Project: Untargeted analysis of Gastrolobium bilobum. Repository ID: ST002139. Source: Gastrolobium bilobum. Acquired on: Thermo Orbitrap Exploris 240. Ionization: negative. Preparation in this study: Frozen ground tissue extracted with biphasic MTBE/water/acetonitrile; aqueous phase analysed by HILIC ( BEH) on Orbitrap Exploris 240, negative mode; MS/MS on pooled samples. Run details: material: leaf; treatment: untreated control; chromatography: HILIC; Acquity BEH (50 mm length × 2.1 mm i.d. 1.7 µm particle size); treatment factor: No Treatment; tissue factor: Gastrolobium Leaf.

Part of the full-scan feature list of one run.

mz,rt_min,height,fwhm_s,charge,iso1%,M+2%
184.9504,2.95,7.4e4,9,-,-,-
340.8358,2.95,7.3e4,10,-,-,-
228.9605,2.95,2.6e5,9,-,-,-
235.9260,2.95,2.6e5,28,-,-,-
68.9960,2.95,1.7e5,4,-,-,-
229.0091,2.95,1.0e5,8,-,-,-
482.7890,2.95,6.4e4,11,-,-,-
258.9514,2.96,1.3e5,8,-,-,-
181.9768,2.96,1.2e5,8,-,-,-
306.9375,2.96,2.5e5,12,-,-,-
231.9552,2.96,9.0e4,7,-,-,-
154.9742,2.96,4.7e5,9,-,-,-
204.9565,2.96,2.4e5,9,-,-,-
166.9937,2.96,1.4e5,28,-,-,-
210.9836,2.96,1.3e5,10,-,-,-
334.8635,2.96,9.4e4,9,-,-,-
246.9877,2.96,5.9e4,7,-,-,-
129.9758,2.96,4.5e4,2,-,-,-
336.8588,2.96,5.4e5,32,-,-,-
224.9087,2.96,1.3e5,10,-,-,-
178.9043,2.96,4.4e4,1,-,-,-
207.9311,2.97,5.7e4,10,-,-,-
207.0510,2.97,7.1e4,11,-,-,-
207.9762,2.97,1.7e5,5,-,-,-
210.9497,2.97,1.1e5,6,-,-,-
275.8797,2.97,6.2e4,8,-,-,-
389.8616,2.97,6.1e4,2,-,-,-
174.8649,2.97,4.8e4,4,-,-,-
80.0016,2.97,6.2e4,1,-,-,-
128.9750,2.97,5.5e4,9,-,-,-
298.9575,2.97,4.4e4,2,-,-,-
210.8841,2.98,8.6e4,9,-,-,-
212.8817,2.98,6.1e4,11,-,-,-
476.7760,2.98,6.1e4,4,-,-,-
206.9787,2.98,4.7e4,1,-,-,-
297.9848,2.98,6.6e4,6,-,-,-
136.9837,2.98,5.6e4,6,-,-,-
232.9522,2.98,8.8e4,8,-,-,-
178.9574,2.98,5.4e4,8,-,-,-
280.9383,2.98,1.5e5,11,-,-,-
230.9984,2.98,1.3e5,25,-,-,-
256.9463,2.98,5.6e4,5,-,-,-
346.9784,2.99,1.9e5,18,-,-,-
199.8868,2.99,1.5e5,10,-,-,-
232.7639,2.99,8.2e4,7,-,-,-
180.8619,2.99,4.7e4,2,-,-,-
66.0098,2.99,9.7e4,2,-,-,-
161.8846,2.99,8.2e4,7,-,-,-
197.8898,3.00,5.0e5,17,-,-,-
386.8413,3.00,2.0e5,17,-,-,-
100.9048,3.00,6.0e4,2,-,-,-
307.8560,3.00,6.0e4,11,-,-,-
190.8425,3.00,4.7e4,6,-,-,-
192.9285,3.00,5.9e4,2,-,-,-
342.8246,3.01,4.6e4,2,-,-,-
153.9000,3.01,9.6e4,8,-,-,-
163.0248,3.01,8.9e4,5,-,-,-
118.9925,3.01,2.2e5,14,-,-,-
228.9792,3.01,1.0e5,47,-,-,-
244.9855,3.01,1.0e5,2,-,-,-
404.8461,3.02,1.0e5,15,-,-,-
128.8781,3.02,8.5e4,10,-,-,-
175.9596,3.02,4.6e4,1,-,-,-
182.9738,3.03,7.8e4,4,-,-,-
234.7615,3.03,5.8e4,10,-,-,-
389.8618,3.03,4.5e4,2,-,-,-
87.0087,3.03,2.0e5,35,-,-,-
100.9050,3.03,5.8e4,2,-,-,-
230.7664,3.03,5.7e4,8,-,-,-
146.0347,3.03,5.4e4,2,-,-,-
218.9652,3.03,1.1e5,11,-,-,-
75.0087,3.03,2.3e5,31,-,-,-
214.8799,3.04,1.0e5,11,-,-,-
227.0561,3.04,8.2e4,2,-,-,-
191.8551,3.04,4.6e4,1,-,-,-
227.0533,3.05,5.8e4,2,-,-,-
174.8649,3.05,6.3e4,6,-,-,-
108.9356,3.05,5.7e4,9,-,-,-
68.9960,3.05,2.1e5,15,-,-,-
189.8581,3.06,2.0e5,26,-,-,-
229.0091,3.06,9.5e4,4,-,-,-
144.9432,3.07,4.9e4,2,-,-,-
376.8124,3.07,5.7e4,5,-,-,-
91.0098,3.07,9.8e4,5,-,-,-
91.0001,3.08,4.1e5,4,-,-,-
196.8943,3.08,8.3e4,5,-,-,-
227.0566,3.08,7.7e4,1,-,-,-
408.8231,3.08,7.2e4,9,-,-,-
362.8749,3.08,5.2e4,1,-,-,-
112.9993,3.08,4.9e4,7,-,-,-
190.8884,3.08,4.7e4,5,-,-,-
108.9356,3.08,4.6e4,1,-,-,-
172.8303,3.09,5.7e4,2,-,-,-
161.0456,3.09,4.6e4,5,-,-,-
146.0347,3.09,6.9e4,3,-,-,-
190.8425,3.09,4.7e4,2,-,-,-
138.8602,3.09,7.9e4,13,-,-,-
230.7664,3.09,4.6e4,10,-,-,-
349.8672,3.09,4.6e4,6,-,-,-
182.9735,3.10,5.8e4,1,-,-,-
472.8336,3.10,1.2e5,16,-,-,-
144.9433,3.10,4.8e4,6,-,-,-
80.0016,3.10,4.8e4,3,-,-,-
240.8709,3.11,5.3e4,6,-,-,-
168.9895,3.11,8.2e4,3,-,-,-
229.0058,3.12,6.0e4,1,-,-,-
163.9857,3.12,4.6e4,6,-,-,-
344.9790,3.13,7.7e4,10,-,-,-
182.9748,3.13,6.9e4,2,-,-,-
79.0176,3.13,5.1e4,3,-,-,-
158.9786,3.13,4.5e4,8,-,-,-
187.8610,3.13,2.8e5,27,-,-,-
362.8752,3.13,4.5e4,2,-,-,-
229.0091,3.13,7.9e4,2,-,-,-
194.9887,3.14,4.6e4,6,-,-,-
540.8210,3.14,5.1e4,11,-,-,-
273.0203,3.14,4.6e4,3,-,-,-
264.8819,3.15,7.2e4,1,-,-,-
275.9063,3.15,6.1e4,1,-,-,-
96.0203,3.15,5.0e4,1,-,-,-
118.9925,3.15,2.0e5,7,-,-,-
227.0543,3.15,7.2e4,3,-,-,-
224.8035,3.15,9.1e4,11,-,-,-
80.0016,3.16,5.3e4,3,-,-,-
146.0347,3.16,5.6e4,4,-,-,-
183.0052,3.16,5.2e4,1,-,-,-
349.8673,3.17,4.5e4,4,-,-,-
183.0033,3.18,5.7e4,4,-,-,-
462.8785,3.18,7.4e4,1,-,-,-
93.0079,3.18,5.4e5,7,-,-,-
229.0091,3.19,7.6e4,2,-,-,-
146.0347,3.19,4.7e4,5,-,-,-
310.9310,3.20,9.6e4,12,-,-,-
161.0455,3.20,4.8e4,4,-,-,-
258.9159,3.21,3.5e5,26,-,-,-
182.9746,3.21,6.0e4,4,-,-,-
82.9719,3.21,4.5e4,7,-,-,-
227.0584,3.21,7.2e4,4,-,-,-
135.0426,3.22,4.4e4,2,-,-,-
80.0016,3.23,4.3e4,4,-,-,-
248.8871,3.23,5.8e4,10,-,-,-
378.9185,3.23,5.7e4,6,-,-,-
326.9034,3.24,2.8e5,21,-,-,-
229.0091,3.24,6.7e4,1,-,-,-
183.0022,3.24,4.5e4,2,-,-,-
68.9960,3.25,1.4e5,3,-,-,-
226.8012,3.26,7.3e4,9,-,-,-
396.8913,3.26,4.7e4,2,-,-,-
194.9887,3.26,5.0e4,9,-,-,-
394.8907,3.27,1.8e5,18,-,-,-
390.8707,3.27,4.3e4,3,-,-,-
232.9445,3.28,5.9e4,14,-,-,-
182.9738,3.29,5.1e4,6,-,-,-
162.8391,3.29,2.8e5,23,-,-,-
343.8935,3.29,4.6e4,3,-,-,-
265.9506,3.30,4.6e4,3,-,-,-
384.8619,3.31,5.5e4,11,-,-,-
135.0425,3.31,4.6e4,3,-,-,-
68.9959,3.31,1.3e5,3,-,-,-
157.8719,3.31,7.0e4,8,-,-,-
155.8742,3.31,1.0e5,14,-,-,-
227.0559,3.31,6.3e4,3,-,-,-
164.8362,3.31,1.1e5,15,-,-,-
254.9264,3.31,4.9e4,7,-,-,-
182.9846,3.33,2.8e5,1,-,-,-
68.0016,3.33,1.1e5,2,-,-,-
227.0611,3.33,4.6e4,2,-,-,-
160.8420,3.34,2.8e5,22,-,-,-
129.9758,3.34,2.0e5,22,-,-,-
114.9899,3.34,5.1e4,8,-,-,-
164.9570,3.35,8.6e4,13,-,-,-
182.9802,3.35,8.0e4,5,-,-,-
82.9719,3.36,5.3e4,11,-,-,-
227.0575,3.36,5.7e4,2,-,-,-
228.9793,3.36,4.5e4,3,-,-,-
247.9600,3.36,1.1e5,19,-,-,-
343.8937,3.36,5.3e4,2,-,-,-
248.9605,3.37,2.5e5,15,-,-,-
316.9480,3.37,1.3e5,12,-,-,-
316.8746,3.37,7.0e4,11,-,-,-
384.9355,3.37,5.6e4,9,-,-,-
182.9847,3.37,2.2e5,2,-,-,-
212.9792,3.37,1.3e5,30,-,-,-
119.9470,3.38,8.5e4,12,-,-,-
101.9809,3.38,6.3e4,2,-,-,-
132.8678,3.39,4.8e5,2,-,-,-
191.8551,3.39,4.5e4,4,-,-,-
68.9958,3.39,1.3e5,4,-,-,-
240.8708,3.39,7.2e4,5,-,-,-
57.9757,3.40,5.1e4,4,-,-,-
104.9539,3.40,4.4e4,4,-,-,-
227.0606,3.40,5.2e4,4,-,-,-
102.9568,3.40,1.2e5,11,-,-,-
170.8333,3.40,1.0e5,8,-,-,-
234.8721,3.40,4.4e4,4,-,-,-
100.9336,3.41,4.4e5,2,-,-,-
197.9631,3.41,3.8e5,25,-,-,-
116.9285,3.41,3.2e5,4,-,-,-
238.9317,3.42,5.5e4,6,-,-,-
182.9990,3.42,6.9e4,1,-,-,-
